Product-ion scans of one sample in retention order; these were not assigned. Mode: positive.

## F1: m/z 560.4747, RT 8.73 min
105.014 / 824 | 118.112 / 964 | 130.158 / 789 | 147.870 / 999 | 230.146 / 771 | 403.212 / 806 | 442.022 / 684 | 445.338 / 684 | 557.431 / 701 | 558.459 / 982

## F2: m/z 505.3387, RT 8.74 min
135.171 / 816 | 201.059 / 958 | 305.796 / 754 | 337.205 / 999 | 370.272 / 978 | 389.205 / 795 | 421.220 / 876 | 467.324 / 836 | 502.393 / 816 | 503.822 / 754

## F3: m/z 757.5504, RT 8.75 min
158.962 / 607 | 242.205 / 594 | 281.061 / 999 | 554.320 / 696 | 669.458 / 658 | 673.373 / 645 | 738.779 / 721 | 754.469 / 632 | 755.434 / 670 | 755.593 / 620

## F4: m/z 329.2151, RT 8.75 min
148.954 / 319 | 180.950 / 312 | 184.940 / 333 | 195.006 / 312 | 221.109 / 389 | 233.163 / 361 | 238.152 / 298 | 240.268 / 999 | 275.113 / 333 | 311.134 / 347

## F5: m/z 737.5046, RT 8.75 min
108.886 / 225 | 171.068 / 261 | 222.128 / 305 | 496.318 / 234 | 537.382 / 243 | 648.415 / 230 | 724.240 / 248 | 734.992 / 248 | 735.474 / 367 | 737.497 / 999

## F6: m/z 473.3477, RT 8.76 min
111.119 / 896 | 121.028 / 758 | 130.162 / 792 | 137.003 / 758 | 201.166 / 758 | 272.242 / 845 | 352.192 / 827 | 371.230 / 758 | 471.323 / 724 | 471.364 / 999

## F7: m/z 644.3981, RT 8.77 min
130.995 / 491 | 185.118 / 508 | 320.771 / 421 | 466.290 / 430 | 537.391 / 920 | 538.395 / 999 | 641.400 / 430 | 641.439 / 421 | 642.430 / 727 | 642.550 / 421

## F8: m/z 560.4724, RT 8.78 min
109.104 / 944 | 139.072 / 814 | 150.130 / 944 | 203.760 / 740 | 215.119 / 925 | 225.146 / 758 | 390.258 / 814 | 463.290 / 944 | 499.355 / 758 | 557.430 / 999

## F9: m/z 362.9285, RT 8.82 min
109.064 / 361 | 172.111 / 472 | 175.116 / 389 | 188.144 / 462 | 226.950 / 999 | 260.156 / 389 | 269.294 / 398 | 348.102 / 389 | 348.176 / 472 | 361.235 / 416

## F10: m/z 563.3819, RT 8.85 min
122.096 / 438 | 156.958 / 328 | 158.966 / 583 | 160.012 / 336 | 226.948 / 810 | 398.291 / 343 | 470.316 / 328 | 499.862 / 372 | 548.710 / 394 | 561.405 / 999

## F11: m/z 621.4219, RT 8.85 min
216.921 / 98 | 224.141 / 87 | 240.959 / 90 | 242.954 / 138 | 311.294 / 129 | 579.356 / 87 | 618.371 / 123 | 619.408 / 136 | 619.490 / 121 | 621.420 / 999

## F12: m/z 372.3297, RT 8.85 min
185.064 / 533 | 220.165 / 409 | 230.162 / 419 | 231.158 / 438 | 244.175 / 409 | 245.166 / 466 | 262.883 / 409 | 356.288 / 999 | 357.252 / 438 | 357.289 / 523

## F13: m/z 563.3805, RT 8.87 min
129.992 / 353 | 191.044 / 375 | 226.950 / 330 | 251.063 / 323 | 303.961 / 346 | 356.105 / 368 | 525.839 / 323 | 545.419 / 406 | 554.375 / 375 | 561.394 / 999

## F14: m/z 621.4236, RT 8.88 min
129.986 / 115 | 158.964 / 112 | 242.953 / 222 | 342.089 / 154 | 385.686 / 117 | 398.136 / 133 | 454.225 / 164 | 460.300 / 131 | 619.413 / 136 | 621.416 / 999

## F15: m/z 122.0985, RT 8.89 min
68.101 / 193 | 75.943 / 177 | 87.941 / 209 | 97.970 / 160 | 106.065 / 686 | 107.072 / 999 | 108.075 / 205 | 122.095 / 140

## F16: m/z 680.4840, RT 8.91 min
327.082 / 164 | 383.139 / 349 | 439.205 / 870 | 440.205 / 325 | 495.265 / 999 | 496.268 / 310 | 551.326 / 745 | 552.333 / 514 | 607.395 / 355 | 663.456 / 140

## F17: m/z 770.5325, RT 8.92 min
108.082 / 999 | 109.077 / 323 | 226.948 / 165 | 425.932 / 62 | 441.266 / 91 | 551.315 / 91 | 608.407 / 58 | 612.405 / 68 | 767.989 / 59 | 768.540 / 66

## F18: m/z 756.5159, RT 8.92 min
94.066 / 741 | 322.198 / 124 | 463.964 / 122 | 495.264 / 113 | 587.361 / 151 | 685.437 / 999 | 686.441 / 871 | 687.444 / 283 | 691.654 / 115 | 730.484 / 118

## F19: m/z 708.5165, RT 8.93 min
383.137 / 400 | 439.196 / 758 | 495.266 / 932 | 496.272 / 579 | 551.337 / 999 | 552.328 / 630 | 607.390 / 876 | 609.389 / 287 | 663.441 / 369 | 687.463 / 461

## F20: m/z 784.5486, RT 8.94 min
107.073 / 42 | 122.098 / 999 | 123.099 / 139 | 124.088 / 120 | 551.330 / 53 | 607.390 / 47

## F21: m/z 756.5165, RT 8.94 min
94.066 / 955 | 409.266 / 147 | 685.436 / 999 | 686.441 / 759 | 687.442 / 261 | 722.970 / 182 | 739.283 / 138 | 753.305 / 131 | 754.147 / 133 | 754.481 / 135

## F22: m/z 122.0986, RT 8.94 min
61.949 / 276 | 71.985 / 191 | 92.048 / 213 | 103.963 / 186 | 105.057 / 287 | 106.067 / 999 | 107.073 / 197 | 107.862 / 96 | 108.075 / 234 | 120.093 / 175

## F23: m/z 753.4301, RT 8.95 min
94.066 / 70 | 95.068 / 64 | 224.791 / 65 | 495.252 / 65 | 663.451 / 82 | 685.433 / 999 | 686.444 / 619 | 687.435 / 226 | 688.443 / 74 | 710.353 / 68

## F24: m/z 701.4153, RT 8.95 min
226.952 / 999 | 351.904 / 405 | 369.197 / 385 | 445.297 / 371 | 495.254 / 351 | 670.865 / 371 | 697.114 / 344 | 698.493 / 533 | 698.987 / 378 | 699.490 / 911

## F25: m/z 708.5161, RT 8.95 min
251.046 / 254 | 439.203 / 858 | 495.267 / 999 | 496.270 / 614 | 551.329 / 590 | 552.333 / 314 | 607.390 / 512 | 661.458 / 378 | 687.496 / 438 | 705.462 / 332

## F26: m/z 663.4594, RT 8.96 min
327.080 / 391 | 383.142 / 743 | 384.145 / 174 | 439.204 / 800 | 440.207 / 238 | 495.266 / 999 | 496.270 / 324 | 551.329 / 389 | 552.333 / 145 | 607.390 / 125

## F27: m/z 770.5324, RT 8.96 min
106.850 / 64 | 108.082 / 999 | 109.080 / 210 | 226.953 / 86 | 495.258 / 70 | 551.327 / 83 | 607.391 / 56 | 663.461 / 82 | 685.443 / 145 | 727.373 / 58

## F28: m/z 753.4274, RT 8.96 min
94.065 / 271 | 409.265 / 55 | 608.265 / 56 | 663.452 / 75 | 685.435 / 999 | 686.435 / 467 | 686.534 / 62 | 687.441 / 116 | 687.448 / 72 | 750.783 / 58

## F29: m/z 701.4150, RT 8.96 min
125.971 / 343 | 158.965 / 474 | 226.954 / 423 | 328.166 / 336 | 564.407 / 379 | 604.016 / 401 | 666.418 / 357 | 698.488 / 999 | 698.966 / 474 | 699.491 / 853

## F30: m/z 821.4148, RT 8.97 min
158.097 / 213 | 159.098 / 127 | 161.109 / 221 | 162.126 / 260 | 163.120 / 97 | 164.146 / 134 | 685.438 / 999 | 686.438 / 462 | 687.444 / 197 | 688.458 / 85

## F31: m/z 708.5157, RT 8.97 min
383.135 / 402 | 439.208 / 645 | 441.215 / 412 | 463.903 / 360 | 495.263 / 999 | 551.329 / 571 | 552.324 / 444 | 607.389 / 666 | 608.388 / 619 | 663.451 / 634

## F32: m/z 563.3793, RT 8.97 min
158.963 / 127 | 177.166 / 127 | 194.110 / 135 | 226.945 / 150 | 261.848 / 127 | 401.173 / 125 | 478.283 / 115 | 533.305 / 120 | 561.405 / 242 | 563.380 / 999

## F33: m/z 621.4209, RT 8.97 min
135.120 / 130 | 149.093 / 148 | 301.161 / 130 | 313.181 / 127 | 341.855 / 124 | 481.060 / 106 | 584.089 / 122 | 619.390 / 132 | 619.919 / 137 | 621.421 / 999

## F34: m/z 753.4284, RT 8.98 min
94.068 / 380 | 313.991 / 54 | 551.321 / 84 | 618.958 / 66 | 632.419 / 58 | 685.436 / 999 | 686.437 / 402 | 687.433 / 172 | 706.795 / 72 | 709.386 / 71

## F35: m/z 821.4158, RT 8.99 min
158.098 / 320 | 159.100 / 99 | 160.117 / 167 | 161.107 / 389 | 162.127 / 265 | 634.297 / 67 | 685.435 / 999 | 686.441 / 506 | 687.442 / 175 | 688.452 / 77

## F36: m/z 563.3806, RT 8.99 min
73.988 / 92 | 226.945 / 90 | 406.139 / 92 | 423.295 / 102 | 429.278 / 94 | 492.282 / 104 | 532.666 / 94 | 561.381 / 174 | 561.857 / 111 | 563.372 / 999

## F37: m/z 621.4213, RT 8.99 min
147.012 / 101 | 313.178 / 229 | 314.196 / 119 | 437.223 / 101 | 581.452 / 83 | 611.425 / 123 | 618.735 / 99 | 619.405 / 135 | 619.904 / 101 | 621.418 / 999

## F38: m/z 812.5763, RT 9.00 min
121.088 / 78 | 135.105 / 114 | 147.095 / 194 | 148.114 / 146 | 148.864 / 93 | 149.104 / 117 | 150.128 / 999 | 151.126 / 158 | 685.393 / 104 | 685.433 / 179

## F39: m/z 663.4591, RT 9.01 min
327.079 / 342 | 383.141 / 679 | 384.143 / 188 | 439.203 / 900 | 440.207 / 266 | 495.265 / 999 | 496.268 / 336 | 551.329 / 423 | 552.329 / 161 | 607.391 / 119

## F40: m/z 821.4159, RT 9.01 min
71.937 / 65 | 156.101 / 56 | 158.098 / 298 | 161.106 / 253 | 162.127 / 125 | 295.160 / 54 | 364.230 / 50 | 685.432 / 999 | 686.441 / 316 | 687.441 / 127

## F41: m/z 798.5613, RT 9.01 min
44.901 / 61 | 107.074 / 173 | 121.090 / 84 | 133.077 / 91 | 134.099 / 201 | 136.112 / 999 | 137.114 / 209 | 138.011 / 53 | 495.269 / 53 | 795.531 / 123

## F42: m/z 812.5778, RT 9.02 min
103.889 / 90 | 147.094 / 311 | 148.114 / 148 | 150.095 / 87 | 150.129 / 999 | 151.125 / 309 | 313.179 / 94 | 685.429 / 143 | 686.429 / 132 | 809.523 / 96

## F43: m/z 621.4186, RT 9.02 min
226.953 / 188 | 313.184 / 238 | 409.160 / 113 | 466.207 / 113 | 495.479 / 113 | 562.464 / 108 | 610.258 / 105 | 619.396 / 153 | 619.883 / 118 | 621.417 / 999

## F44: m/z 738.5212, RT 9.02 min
294.166 / 559 | 495.260 / 999 | 551.326 / 610 | 605.400 / 539 | 665.488 / 590 | 685.436 / 660 | 686.443 / 539 | 718.690 / 550 | 735.481 / 879 | 736.486 / 590

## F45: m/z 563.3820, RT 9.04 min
123.086 / 105 | 226.951 / 124 | 287.173 / 81 | 336.197 / 68 | 433.220 / 78 | 491.341 / 107 | 550.082 / 78 | 560.418 / 87 | 561.395 / 157 | 563.378 / 999

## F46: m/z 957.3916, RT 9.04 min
158.967 / 409 | 184.890 / 212 | 226.951 / 999 | 261.214 / 173 | 292.211 / 200 | 299.210 / 244 | 329.906 / 165 | 685.440 / 376 | 686.441 / 215 | 946.610 / 165

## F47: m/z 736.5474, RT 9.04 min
227.184 / 519 | 365.709 / 509 | 439.211 / 443 | 495.261 / 999 | 496.285 / 481 | 525.866 / 500 | 609.393 / 443 | 647.426 / 659 | 678.764 / 462 | 692.340 / 481

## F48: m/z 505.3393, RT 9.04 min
107.088 / 870 | 171.104 / 740 | 184.887 / 999 | 214.113 / 722 | 259.079 / 888 | 261.262 / 740 | 292.132 / 740 | 308.195 / 907 | 409.253 / 703 | 503.314 / 796

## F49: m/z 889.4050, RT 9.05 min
158.962 / 673 | 225.140 / 373 | 225.193 / 235 | 226.155 / 232 | 226.947 / 402 | 227.095 / 300 | 227.156 / 999 | 228.174 / 491 | 230.154 / 276 | 685.425 / 441

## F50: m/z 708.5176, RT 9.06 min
383.143 / 231 | 439.206 / 497 | 440.208 / 163 | 495.265 / 999 | 496.276 / 243 | 551.328 / 446 | 552.334 / 240 | 607.388 / 369 | 608.388 / 235 | 663.451 / 260

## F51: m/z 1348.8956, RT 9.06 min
685.438 / 999 | 686.440 / 600 | 687.442 / 131

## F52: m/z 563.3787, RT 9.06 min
156.958 / 103 | 158.963 / 170 | 178.094 / 99 | 226.950 / 149 | 228.158 / 103 | 285.183 / 103 | 455.297 / 172 | 560.862 / 126 | 561.394 / 204 | 563.378 / 999

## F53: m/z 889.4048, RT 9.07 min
112.863 / 348 | 158.965 / 487 | 225.144 / 353 | 226.147 / 563 | 226.954 / 999 | 227.156 / 348 | 228.175 / 604 | 685.425 / 492 | 686.412 / 394 | 686.448 / 389

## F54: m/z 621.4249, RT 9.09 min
271.041 / 173 | 271.241 / 157 | 311.279 / 180 | 416.248 / 167 | 585.466 / 186 | 617.453 / 161 | 618.435 / 215 | 619.388 / 225 | 619.441 / 190 | 621.417 / 999

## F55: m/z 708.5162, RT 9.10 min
383.141 / 439 | 439.204 / 903 | 440.208 / 251 | 495.264 / 999 | 496.270 / 477 | 497.271 / 173 | 551.327 / 551 | 552.333 / 245 | 607.386 / 469 | 608.394 / 186

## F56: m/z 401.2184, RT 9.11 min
148.117 / 550 | 191.146 / 999 | 257.026 / 560 | 278.079 / 612 | 297.166 / 754 | 324.653 / 642 | 326.157 / 550 | 331.658 / 540 | 354.181 / 673 | 355.182 / 571

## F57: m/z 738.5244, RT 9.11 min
230.158 / 504 | 439.200 / 999 | 551.335 / 663 | 567.394 / 626 | 699.474 / 486 | 700.485 / 495 | 735.969 / 551 | 736.395 / 626 | 736.725 / 570 | 736.901 / 626

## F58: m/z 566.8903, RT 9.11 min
47.973 / 329 | 108.054 / 296 | 158.966 / 999 | 158.989 / 355 | 226.951 / 730 | 315.347 / 322 | 453.227 / 335 | 563.390 / 394 | 564.382 / 624 | 565.334 / 394

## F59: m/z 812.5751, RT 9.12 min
110.098 / 230 | 117.086 / 251 | 147.091 / 417 | 148.111 / 553 | 150.130 / 999 | 152.064 / 230 | 226.945 / 315 | 348.050 / 255 | 668.331 / 264 | 685.427 / 387

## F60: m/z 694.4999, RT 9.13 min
117.091 / 241 | 274.226 / 233 | 383.140 / 326 | 439.212 / 461 | 495.264 / 529 | 551.319 / 999 | 552.323 / 288 | 607.391 / 229 | 626.851 / 271 | 691.459 / 237

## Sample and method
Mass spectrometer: maXis
Study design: A library of known pharmacologically active compounds was pooled by plate row and analysed by LC-MS/MS to build reference spectra for a spectral library. Each run holds a pool of compounds from one library stock plate, with no biological comparison.
This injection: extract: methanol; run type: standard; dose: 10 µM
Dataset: NIH Pharmacologically Active Library
